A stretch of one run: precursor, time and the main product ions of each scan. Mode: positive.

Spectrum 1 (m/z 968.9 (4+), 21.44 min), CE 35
908.5 : 32 | 931.8 : 33 | 951.7 : 100 | 953.5 : 72 | 956.0 : 49 | 1205.2 : 33 | 1236.9 : 27 | 1242.8 : 42 | 1248.5 : 77 | 1253.9 : 35

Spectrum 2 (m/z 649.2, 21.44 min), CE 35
189.2 : 19 | 207.2 : 65 | 225.0 : 98 | 419.2 : 25 | 442.9 : 12 | 455.1 : 16 | 472.8 : 100 | 588.1 : 21 | 604.2 : 15 | 631.0 : 28

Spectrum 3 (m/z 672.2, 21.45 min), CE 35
332.1 : 4 | 333.0 : 6 | 347.1 : 83 | 348.1 : 100 | 451.1 : 6 | 452.2 : 10 | 495.3 : 20 | 496.3 : 48 | 508.8 : 3 | 510.1 : 12

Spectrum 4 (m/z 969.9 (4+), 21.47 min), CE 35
928.7 : 35 | 933.1 : 45 | 937.0 : 65 | 952.1 : 41 | 953.7 : 100 | 1210.7 : 43 | 1237.8 : 42 | 1243.3 : 38 | 1248.7 : 56 | 1254.2 : 48

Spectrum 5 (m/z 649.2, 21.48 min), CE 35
207.1 : 50 | 224.5 : 27 | 225.1 : 100 | 473.1 : 57 | 487.1 : 27 | 550.2 : 23 | 561.1 : 34 | 605.0 : 30 | 619.6 : 45 | 630.9 : 60

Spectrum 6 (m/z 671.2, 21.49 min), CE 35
332.0 : 4 | 347.1 : 100 | 495.2 : 8 | 508.9 : 6

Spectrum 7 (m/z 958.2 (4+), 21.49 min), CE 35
897.5 : 54 | 921.8 : 59 | 925.8 : 65 | 934.0 : 39 | 940.7 : 39 | 942.3 : 53 | 1228.1 : 83 | 1229.1 : 87 | 1234.1 : 100 | 1239.9 : 65

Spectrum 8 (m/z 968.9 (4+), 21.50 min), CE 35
936.6 : 52 | 949.2 : 51 | 951.4 : 70 | 953.5 : 100 | 955.6 : 63 | 956.3 : 54 | 1210.6 : 63 | 1237.6 : 51 | 1243.7 : 70 | 1248.0 : 87

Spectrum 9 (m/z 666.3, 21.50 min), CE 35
424.8 : 36 | 437.1 : 65 | 471.9 : 35 | 472.5 : 33 | 532.5 : 41 | 611.9 : 32 | 629.0 : 47 | 647.4 : 31 | 648.2 : 100 | 649.1 : 39

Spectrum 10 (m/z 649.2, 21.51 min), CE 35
225.0 : 91 | 356.3 : 47 | 472.6 : 70 | 510.3 : 38 | 568.2 : 53 | 583.4 : 100 | 612.0 : 41 | 617.6 : 60 | 630.8 : 97 | 631.5 : 38

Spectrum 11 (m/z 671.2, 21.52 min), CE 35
332.1 : 5 | 347.1 : 100 | 495.2 : 8 | 508.9 : 6

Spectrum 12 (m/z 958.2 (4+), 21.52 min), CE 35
897.8 : 54 | 921.2 : 44 | 926.0 : 63 | 942.8 : 79 | 1210.2 : 41 | 1222.9 : 52 | 1226.5 : 56 | 1229.3 : 58 | 1234.1 : 100 | 1239.9 : 53

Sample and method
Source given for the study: Spinacia oleracea
MS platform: LTQ-FT (Thermo Fisher Scientific)
Run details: cultivar: Wasesaradaakari; tissue: leaf; organism: Spinacia oleracea
Study: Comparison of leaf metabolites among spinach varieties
